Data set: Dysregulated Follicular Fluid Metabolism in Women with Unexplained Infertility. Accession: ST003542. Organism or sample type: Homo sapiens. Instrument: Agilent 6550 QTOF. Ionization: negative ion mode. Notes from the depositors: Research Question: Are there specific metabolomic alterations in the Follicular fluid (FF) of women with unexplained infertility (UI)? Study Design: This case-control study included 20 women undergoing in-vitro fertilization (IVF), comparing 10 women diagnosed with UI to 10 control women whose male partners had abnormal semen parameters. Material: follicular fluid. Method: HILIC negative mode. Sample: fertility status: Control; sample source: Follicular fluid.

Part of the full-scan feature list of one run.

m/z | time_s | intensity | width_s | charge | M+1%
998.0247 | 256 | 8.9e2 | 24 | - | -
591.0066 | 256 | 8.8e2 | 33 | - | -
594.9909 | 256 | 8.2e2 | 59 | - | -
861.0151 | 262 | 1.3e3 | 113 | - | -
672.9988 | 262 | 1.2e3 | 87 | - | -
879.0138 | 262 | 1.2e3 | 77 | - | -
771.0074 | 262 | 1.1e3 | 196 | - | -
752.0153 | 262 | 9.5e2 | 37 | - | -
637.0013 | 262 | 9.3e2 | 52 | - | -
628.9988 | 262 | 9.1e2 | 81 | - | -
659.0050 | 262 | 8.7e2 | 43 | - | -
850.0131 | 262 | 8.6e2 | 28 | - | -
954.0214 | 262 | 8.2e2 | 42 | - | -
607.0011 | 262 | 8.1e2 | 33 | - | -
797.0148 | 268 | 1.5e3 | 107 | - | -
843.0157 | 268 | 1.3e3 | 257 | - | -
845.0146 | 268 | 1.3e3 | 81 | - | -
939.0188 | 268 | 1.3e3 | 129 | - | -
977.0223 | 268 | 1.3e3 | 112 | - | -
839.0087 | 268 | 1.3e3 | 74 | - | -
830.5669 | 268 | 1.3e3 | 67 | - | -
877.0142 | 268 | 1.2e3 | 145 | - | -
835.0089 | 268 | 1.2e3 | 111 | - | -
805.0128 | 268 | 1.1e3 | 35 | - | -
980.0219 | 268 | 1.0e3 | 38 | - | -
655.0007 | 268 | 9.9e2 | 49 | - | -
828.5529 | 268 | 9.8e2 | 46 | - | -
751.0170 | 268 | 9.6e2 | 45 | - | -
557.0014 | 268 | 9.2e2 | 76 | - | -
945.0224 | 274 | 1.5e3 | 43 | - | -
804.5478 | 274 | 1.4e3 | 38 | - | -
957.0236 | 274 | 1.3e3 | 122 | - | -
699.0112 | 274 | 1.1e3 | 208 | - | -
643.0067 | 274 | 1.1e3 | 43 | - | -
826.0169 | 274 | 9.8e2 | 25 | - | -
868.0180 | 274 | 7.2e2 | 44 | - | -
350.0725 | 279 | 1.4e3 | 24 | - | -
779.0154 | 279 | 1.2e3 | 84 | 1 | 75
162.0147 | 282 | 1.2e3 | 184 | - | -
971.0228 | 285 | 1.6e3 | 73 | - | -
